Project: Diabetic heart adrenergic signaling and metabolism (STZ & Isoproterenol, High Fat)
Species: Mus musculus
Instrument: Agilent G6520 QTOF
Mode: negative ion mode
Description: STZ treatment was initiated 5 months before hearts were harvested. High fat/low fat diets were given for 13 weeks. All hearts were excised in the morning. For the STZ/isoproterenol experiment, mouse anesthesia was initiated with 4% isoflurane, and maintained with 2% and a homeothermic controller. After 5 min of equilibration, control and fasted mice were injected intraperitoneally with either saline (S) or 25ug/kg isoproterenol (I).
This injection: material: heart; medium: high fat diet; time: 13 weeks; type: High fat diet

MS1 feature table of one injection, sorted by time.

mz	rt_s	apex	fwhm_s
866.543	1891	9.5e2	87
758.536	1892	2.6e3	158
233.032	1893	1.0e3	11
830.461	1895	1.2e3	33
198.942	1895	1.1e3	75
732.490	1895	8.7e2	8
116.954	1896	1.2e3	53
825.567	1897	1.5e3	76
695.435	1897	9.3e2	119
711.914	1897	8.7e2	101
770.517	1899	1.1e3	56
848.542	1900	2.2e3	60
744.524	1901	1.4e3	156
593.546	1902	1.1e3	175
797.517	1903	1.4e3	134
810.517	1903	8.7e2	28
826.571	1905	1.1e3	63
479.156	1905	1.0e3	114
767.500	1905	8.6e2	20
247.033	1907	9.6e2	7
796.518	1908	3.2e3	163
303.218	1909	8.4e2	17
233.031	1909	8.3e2	22
592.542	1911	2.1e3	204
211.067	1911	1.7e3	83
770.526	1912	1.1e3	15
1023.322	1912	9.8e2	89
755.459	1913	1.4e3	107
819.562	1915	3.4e3	156
256.221	1915	8.6e2	49
442.115	1918	1.0e3	212
289.045	1918	8.4e2	13
601.209	1918	8.3e2	41
728.496	1919	1.1e3	112
770.520	1920	9.5e2	9
781.465	1920	8.8e2	7
892.557	1920	8.1e2	23
742.499	1921	1.8e3	51
857.488	1921	8.1e2	14
759.524	1923	1.3e3	28
782.469	1924	9.0e2	48
465.108	1925	1.2e3	38
732.480	1925	1.2e3	83
1024.327	1925	1.0e3	72
443.111	1926	1.5e3	112
864.530	1928	1.3e3	115
1025.323	1928	9.9e2	62
600.209	1930	1.7e3	194
745.464	1930	1.4e3	64
275.094	1931	8.9e2	14
753.443	1933	8.9e2	58
809.551	1934	1.6e3	201
285.084	1934	1.5e3	182
802.538	1934	1.3e3	86
303.217	1935	1.0e3	10
247.030	1935	8.3e2	14
866.538	1936	1.2e3	66
841.544	1937	1.4e3	168
771.518	1937	8.3e2	22
798.497	1938	8.7e2	6
863.522	1939	3.7e3	117
777.499	1939	2.4e3	53
897.566	1939	1.9e3	324
808.549	1940	3.0e3	220
849.541	1941	1.2e3	40
840.541	1942	2.5e3	306
732.469	1942	9.7e2	22
811.503	1943	8.7e2	11
778.517	1944	1.6e3	130
771.527	1944	9.4e2	7
728.504	1944	8.8e2	9
768.507	1944	8.7e2	15
793.530	1945	8.4e2	34
828.952	1946	8.3e2	6
407.138	1947	8.3e2	15
289.043	1948	1.0e3	32
806.464	1948	8.6e2	12
825.571	1950	8.6e2	5
208.058	1951	8.6e2	97
759.500	1951	8.4e2	10
232.990	1952	9.6e2	17
806.469	1956	8.7e2	10
895.584	1957	1.5e3	97
303.216	1957	1.1e3	63
758.508	1958	1.4e3	8
465.115	1958	8.8e2	12
781.459	1959	1.2e3	15
781.465	1960	1.1e3	28
771.526	1961	9.6e2	13
247.032	1962	1.0e3	16
465.106	1966	1.1e3	6
767.506	1968	1.3e3	25
233.027	1968	8.2e2	10
247.030	1969	9.6e2	7
807.476	1969	9.5e2	23
828.963	1970	1.0e3	6
479.155	1970	8.5e2	56
755.474	1971	1.3e3	16
256.220	1972	8.1e2	5
316.864	1973	8.8e2	68
177.032	1973	8.0e2	20
767.510	1975	1.3e3	41
711.913	1975	8.7e2	98
465.103	1976	1.1e3	5
758.490	1977	1.7e3	15
136.927	1979	9.5e2	84
247.032	1980	8.7e2	13
280.968	1981	9.1e2	24
443.112	1984	1.4e3	44
812.499	1984	1.1e3	26
407.139	1984	8.0e2	54
751.508	1986	2.0e3	92
866.534	1986	1.3e3	38
762.498	1986	8.7e2	15
253.203	1988	8.4e2	77
781.470	1989	9.8e2	4
823.532	1990	3.4e3	91
767.516	1990	1.0e3	8
755.501	1992	1.3e3	33
759.484	1992	1.1e3	34
824.531	1993	1.3e3	65
770.538	1994	2.6e3	73
817.552	1994	2.1e3	77
753.495	1994	1.1e3	29
842.524	1996	1.5e3	87
752.500	1997	2.1e3	61
786.540	1997	1.1e3	55
781.477	1997	9.1e2	9
878.487	1997	8.1e2	24
760.498	1998	4.3e3	60
698.486	1998	3.6e3	79
232.989	1998	8.5e2	37
465.113	1999	9.4e2	30
233.034	2000	8.3e2	11
758.481	2001	1.9e3	51
771.540	2001	1.5e3	56
772.507	2001	1.4e3	27
816.542	2002	3.8e3	88
818.537	2002	1.5e3	9
754.507	2003	1.8e3	75
727.494	2003	1.7e3	71
701.478	2003	9.8e2	125
806.547	2003	9.8e2	6
804.547	2004	1.1e3	86
785.555	2005	2.8e3	77
721.450	2005	2.2e3	79
849.549	2005	1.7e3	57
780.533	2006	8.5e2	62
668.546	2007	8.1e2	64
329.237	2008	9.0e2	12
233.030	2008	8.6e2	26
289.047	2009	8.3e2	11
208.059	2010	9.3e2	54
773.505	2010	8.3e2	23
991.912	2015	8.2e2	21
869.567	2016	9.9e2	15
289.043	2016	9.6e2	48
938.960	2016	9.5e2	85
777.525	2017	1.5e3	83
723.478	2017	1.0e3	22
629.521	2018	1.7e3	252
280.220	2018	1.1e3	8
849.534	2018	1.5e3	11
330.962	2020	8.4e2	51
120.030	2020	8.2e2	88
850.500	2020	8.1e2	11
232.910	2021	8.3e2	41
806.540	2025	1.0e3	15
818.529	2026	1.9e3	32
911.530	2026	1.2e3	68
657.540	2028	1.1e3	13
890.537	2029	1.3e3	61
233.028	2030	1.0e3	26
233.033	2032	8.6e2	15
817.575	2034	1.1e3	24
889.539	2035	3.9e3	67
211.068	2035	1.4e3	10
247.031	2036	1.2e3	31
803.544	2037	1.2e3	110
808.528	2037	8.3e2	31
848.514	2038	2.9e3	9
835.514	2040	1.6e3	19
519.089	2041	9.0e2	48
136.926	2042	8.6e2	14
819.572	2044	1.5e3	53
316.865	2044	8.7e2	13
479.155	2044	8.6e2	39
849.501	2045	1.7e3	23
703.475	2045	9.2e2	27
806.549	2047	8.2e2	11
422.209	2048	8.6e2	22
752.502	2050	8.6e2	47
465.109	2052	9.8e2	14
804.542	2053	8.4e2	10
247.030	2054	1.3e3	13
835.533	2054	1.0e3	16
232.988	2054	8.9e2	57
848.489	2056	3.4e3	17
247.033	2060	1.1e3	6
794.528	2060	9.5e2	6
